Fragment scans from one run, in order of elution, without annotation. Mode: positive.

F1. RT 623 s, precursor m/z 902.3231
m/z|Abundance (%)
577.5161|1
578.5157|2
579.5229|3
580.5262|2
596.8545|4
597.8620|53
598.8631|4
601.5091|2
602.5175|2
603.5212|1
604.5311|1
612.8852|2
613.8914|25
614.8969|2
627.5160|1
628.5317|1
884.7737|1
885.7730|1
902.3208|100

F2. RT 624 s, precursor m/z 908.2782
m/z|Abundance (%)
102.1289|2
103.1332|1
264.2687|1
265.2710|1
295.2402|1
355.0707|1
577.5194|2
578.5438|1
597.8625|1
603.5368|1
603.8236|6
604.6006|3
604.8229|3
604.8516|2
605.8379|8
606.8289|2
606.8525|2
607.8403|4
607.8714|2
608.8392|1
608.8606|4
609.8564|4
610.8785|3
612.8980|2
613.8942|1
614.9005|1
625.5025|1
625.5273|2
627.5310|1
650.6222|1
651.5345|2
890.7938|1
890.8232|1
908.2888|100

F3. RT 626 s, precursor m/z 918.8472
m/z|Abundance (%)
611.8974|2
612.8853|11
613.8899|100
614.8954|39
615.8964|3
918.8516|4

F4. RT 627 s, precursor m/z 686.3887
m/z|Abundance (%)
281.0555|22
343.0180|36
367.3449|100
370.3407|25
430.0885|54
669.4355|51

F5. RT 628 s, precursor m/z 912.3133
m/z|Abundance (%)
606.8464|2
607.8536|25
608.8611|31
609.8669|27
610.8721|19
611.8791|14
612.8851|9
613.8875|4
879.7327|1
909.3756|1
912.3134|100

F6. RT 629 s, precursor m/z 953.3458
m/z|Abundance (%)
59.0616|5
264.2674|5
321.2669|2
322.2821|2
577.5248|1
578.4885|1
578.5259|3
604.5347|2
604.5712|1
605.5299|5
606.5515|3
614.6291|7
625.5068|2
627.5273|1
628.5335|2
629.5565|3
630.5414|6
632.6315|2
634.6022|2
651.5071|2
652.5396|3
653.5142|2
653.5487|2
654.5405|5
656.5512|1
846.5292|1
918.8668|53
934.8723|6
935.8054|9
936.8662|23
936.9180|1
953.3410|100

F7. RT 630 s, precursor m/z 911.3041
m/z|Abundance (%)
577.5196|1
599.4965|1
601.5220|2
603.5319|2
605.8494|2
606.8474|18
607.8541|21
608.8582|20
609.8650|15
610.8709|13
611.8763|9
612.8839|4
613.8951|2
627.5340|1
911.3080|100

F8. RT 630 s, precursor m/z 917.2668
m/z|Abundance (%)
610.8937|3
611.8789|19
612.8838|100
613.8907|75
614.8942|12
914.3897|3

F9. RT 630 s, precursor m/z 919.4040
m/z|Abundance (%)
611.9118|1
612.8860|8
613.8910|73
614.8943|100
615.9001|11
916.3958|2

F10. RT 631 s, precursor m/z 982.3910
m/z|Abundance (%)
88.1133|10
369.3634|1
654.6105|2
922.3116|1
922.7339|2
923.3293|4
964.7125|7
965.7094|4
965.7489|5
982.3898|100

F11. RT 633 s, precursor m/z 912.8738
m/z|Abundance (%)
252.2713|1
264.2678|14
282.2788|2
287.2370|3
327.2948|1
368.3916|1
565.5199|2
589.5220|1
591.5335|21
591.5786|1
593.5450|3
602.6218|1
605.5616|1
607.8505|2
608.8593|8
609.8619|9
610.8725|8
611.8826|5
612.6064|1
612.8767|1
612.8948|1
613.5140|4
614.6222|12
625.4962|1
625.5179|5
628.5998|4
630.6163|16
632.6345|100
639.5278|1
894.8645|21
895.7664|6
905.7512|2
905.7891|3

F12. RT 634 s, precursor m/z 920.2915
m/z|Abundance (%)
88.1129|4
613.8912|30
614.8937|87
615.8946|100
616.8957|8
901.8683|3
903.3408|12
903.4106|3
917.3944|3
920.2878|66

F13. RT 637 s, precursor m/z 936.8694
m/z|Abundance (%)
102.1292|3
264.2683|11
282.2795|2
602.6223|1
614.6205|7
632.6319|100
936.8743|39

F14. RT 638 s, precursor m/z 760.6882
m/z|Abundance (%)
88.0773|6
88.1125|97
184.0727|31
185.0687|1
186.0789|1
369.3431|1
725.7503|2
743.4506|2
743.7740|1
758.1501|1
760.6878|100

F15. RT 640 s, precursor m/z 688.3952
m/z|Abundance (%)
147.1159|3
149.1342|3
191.1768|2
369.3486|100
483.4243|11
670.5587|6
671.5165|22

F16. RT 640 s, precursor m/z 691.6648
m/z|Abundance (%)
135.1173|3
147.1170|4
148.1201|1
149.1324|2
161.1326|5
162.1361|2
175.1482|3
179.1792|1
189.1636|2
203.1796|2
215.1792|2
217.1948|1
219.2104|1
229.1953|1
233.2262|2
234.2293|1
243.2109|3
244.2141|2
247.2415|1
257.2264|2
258.2292|1
259.2420|2
260.2454|1
273.2572|1
287.2730|2
288.2767|2
368.1719|1
369.1721|2
369.3507|87
370.3543|100
674.5928|4

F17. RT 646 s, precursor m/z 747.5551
m/z|Abundance (%)
102.1315|1
135.1164|1
147.1178|1
149.1347|1
161.1307|1
175.1475|1
203.1766|1
215.1787|1
243.2102|1
247.2404|1
259.2519|1
273.2542|1
319.1931|16
337.2043|4
351.2313|2
369.3505|19
379.2143|7
747.5593|100

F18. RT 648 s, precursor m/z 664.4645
m/z|Abundance (%)
88.1142|2
102.1283|3
103.1313|2
173.1535|2
201.1653|5
215.1721|1
259.2416|4
273.2633|11
369.3504|100
369.3715|16
395.2667|10
440.1928|10
495.2752|4
496.2671|42
551.3289|21
552.3309|19
563.3979|6
577.4139|8
604.0261|4
608.3895|16
608.4132|2
629.5358|10
629.6499|6
646.5555|2
646.6398|8
647.3201|2
647.5212|6
647.5506|34
647.6379|11
647.7038|17

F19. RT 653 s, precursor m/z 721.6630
m/z|Abundance (%)
95.0927|1
133.1001|1
135.1160|4
136.1235|4
147.1188|4
150.1338|1
161.1327|2
162.1371|3
163.1442|2
165.1666|2
203.1789|1
216.1819|2
217.1930|2
244.2138|3
261.2574|2
274.2589|1
286.2642|2
287.2662|2
288.2913|2
316.3042|1
342.3384|3
369.3544|2
370.3552|3
371.3566|2
372.3647|1
383.3538|3
397.3839|24
398.3854|85
399.3890|100
400.3938|46
401.8342|1
580.5175|6
704.6267|2
704.7312|2
719.3493|2
721.6578|78

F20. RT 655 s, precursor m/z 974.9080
m/z|Abundance (%)
59.0665|1
88.1126|10
369.3499|2
445.3547|1
445.3718|1
581.5330|1
632.6346|1
871.7634|2
872.7659|1
957.9378|1
962.8141|4
974.8995|100

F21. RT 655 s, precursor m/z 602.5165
m/z|Abundance (%)
88.1131|100
102.1311|1
602.5209|93

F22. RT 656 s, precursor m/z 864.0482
m/z|Abundance (%)
535.5057|5
536.5082|6
561.5175|5
562.5259|11
563.5378|43
564.5430|100
564.6027|2
565.5478|13
566.5546|14
578.5153|6
578.5493|2
589.5506|5
590.5590|10
592.5830|4
603.5247|10
603.5492|2
604.5151|4
604.5340|10
828.8080|2
828.8361|1
846.7989|17
846.8448|3
861.0933|2

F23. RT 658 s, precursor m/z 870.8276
m/z|Abundance (%)
370.3492|1
579.5338|2
580.5325|11
581.5416|28
582.5434|39
583.5468|22
750.5781|2
810.5911|2
868.0011|2
870.8282|100

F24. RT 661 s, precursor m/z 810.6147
m/z|Abundance (%)
161.1349|3
184.0733|40
259.2445|2
321.2074|3
321.2153|2
322.2167|4
339.2222|2
369.3510|16
370.3537|20
381.2293|6
523.4691|4
537.4766|5
537.5195|28
551.4980|8
565.5591|2
704.0153|2
749.5699|5
750.5784|100
750.6248|2
767.5977|2
768.5825|15
775.5796|2
793.5381|4
793.7374|4
793.7681|2
807.9840|2
808.0201|4

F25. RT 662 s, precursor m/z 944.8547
m/z|Abundance (%)
165.0917|3
429.3756|1
441.3719|4
443.3831|2
559.4765|1
561.4856|5
573.4915|2
575.4982|2
589.5151|2
591.4388|2
601.5172|5
615.5386|1
617.5521|2
629.5468|2
643.5696|1
645.5802|7
647.5931|12
649.6136|1
657.5849|2
659.5975|1
661.6107|1
671.5964|3
673.6074|1
685.6075|3
687.6293|2
857.7339|53
926.9161|1
927.8281|2
944.8565|100

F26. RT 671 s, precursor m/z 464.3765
m/z|Abundance (%)
74.0974|72
88.1134|11
102.1317|4
149.0244|16
256.0214|14
341.0171|8
343.0166|43
446.3698|18
447.1154|47
464.3810|100

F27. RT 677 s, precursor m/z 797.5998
m/z|Abundance (%)
135.1176|2
147.1166|2
161.1297|3
184.0737|5
243.2079|2
309.2084|4
327.2146|6
368.2494|5
368.3472|2
369.2312|10
369.3519|72
387.2351|2
510.4559|3
523.4653|2
523.4803|3
524.4728|11
525.4638|2
537.4926|3
538.4919|5
541.5538|2
551.5182|5
552.5098|9
701.2721|2
702.2704|2
716.7531|2
737.3744|6
737.4308|2
737.5729|49
746.5120|7
748.4929|5
755.5807|26
762.5334|2
764.5258|3
779.7111|2
795.0352|2
797.5946|100

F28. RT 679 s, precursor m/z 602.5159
m/z|Abundance (%)
88.1120|70
602.5175|100

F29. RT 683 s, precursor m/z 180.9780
m/z|Abundance (%)
61.0693|100
62.9301|8
79.0765|9
98.9763|74
103.9588|11
121.1180|35
121.1252|53
121.9605|24
135.0827|50
138.1302|38
139.9717|76
180.9793|14

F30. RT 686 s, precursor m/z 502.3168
m/z|Abundance (%)
88.1131|65
102.1309|2
359.2000|5
467.4102|3
485.3601|12
502.3188|100

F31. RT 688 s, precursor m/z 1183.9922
m/z|Abundance (%)
165.0953|2
235.1287|1
369.3564|1
409.3594|3
429.3714|58
445.3686|26
503.4088|2
503.4468|5
563.1846|4
604.5259|5
1116.7815|4
1147.8834|7
1148.8639|9
1183.9958|100

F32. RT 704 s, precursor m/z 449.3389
m/z|Abundance (%)
59.0629|79
172.9451|2
279.7690|6
324.9929|6
431.1271|7
449.3383|100

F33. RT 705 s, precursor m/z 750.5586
m/z|Abundance (%)
88.1124|11
135.1204|1
367.3338|2
369.3337|2
369.3586|12
748.1158|3
750.5540|100

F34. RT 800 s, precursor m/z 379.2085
m/z|Abundance (%)
55.0576|1
71.0858|1
88.1128|3
98.9715|7
101.0611|5
102.1285|11
149.0234|58
154.9328|7
172.9421|6
196.9442|10
214.9539|100
232.9659|21
256.9633|23
256.9992|13
257.9684|8
258.9406|16
258.9636|30
258.9949|3
261.1537|1
274.9747|6
275.0091|16
276.9778|7
292.1615|1
300.8836|4
300.8947|4
304.8979|4
316.9189|1
318.9723|12
318.9975|6
319.0110|19
319.1517|6
321.1224|6
336.9866|3
337.0138|1
344.2970|1

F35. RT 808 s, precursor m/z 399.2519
m/z|Abundance (%)
81.0685|1
88.1122|4
95.0846|1
98.9754|3
102.1273|3
111.0452|1
129.0497|3
135.1170|1
173.0951|9
180.9761|6
199.0734|5
208.9639|2
227.1432|2
234.8970|4
234.9349|2
252.9130|3
256.9627|33
256.9953|2
269.1899|4
274.9754|10
278.9448|2
279.0550|3
294.9336|2
296.2942|7
299.1589|8
301.1356|2
338.8907|2
338.9665|100
339.0011|2
339.1499|7
353.3198|3
356.9803|24
363.3039|3
381.3162|41
382.3717|6
399.2488|54

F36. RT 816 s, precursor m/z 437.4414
m/z|Abundance (%)
59.0628|5
88.1129|82
98.9775|2
102.1299|7
149.0222|8
150.0263|2
256.9634|100
272.9911|9
274.9749|20
316.9820|13
317.0295|9
323.1235|4
334.9916|8
350.3279|2
350.3403|8
375.2098|2
377.0190|12
377.1286|2
377.1739|4
377.2020|4
377.2516|13
402.3352|2
420.3195|19
420.3517|2
437.4461|50

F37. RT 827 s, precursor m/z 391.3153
m/z|Abundance (%)
57.0727|2
71.0873|3
113.1330|2
121.0285|2
149.0236|100
167.0338|13
261.1487|2
279.1590|7

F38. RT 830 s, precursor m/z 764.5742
m/z|Abundance (%)
88.1127|1
102.1279|11
184.0736|2
413.2684|1
579.5325|15
617.1658|1
617.1862|2
764.5704|100

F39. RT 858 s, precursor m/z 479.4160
m/z|Abundance (%)
88.1133|100
89.1164|23
462.2929|1

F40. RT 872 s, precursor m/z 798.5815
m/z|Abundance (%)
113.1335|2
149.0239|20
167.0345|8
184.0788|1
212.8026|1
261.1507|4
279.1590|7
391.2839|100
408.3126|5
525.4722|1
780.5585|2
795.9845|2
798.5906|17

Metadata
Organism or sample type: Rattus norvegicus
Study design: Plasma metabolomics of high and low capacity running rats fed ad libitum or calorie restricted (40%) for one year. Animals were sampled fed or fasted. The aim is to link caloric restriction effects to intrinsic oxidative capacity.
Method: reversed phase LC-QTOF
Material: plasma
Treatment: caloric restriction 40%
Feeding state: Fast
Time: 52 weeks of diet
Genotype: high capacity runner
Project: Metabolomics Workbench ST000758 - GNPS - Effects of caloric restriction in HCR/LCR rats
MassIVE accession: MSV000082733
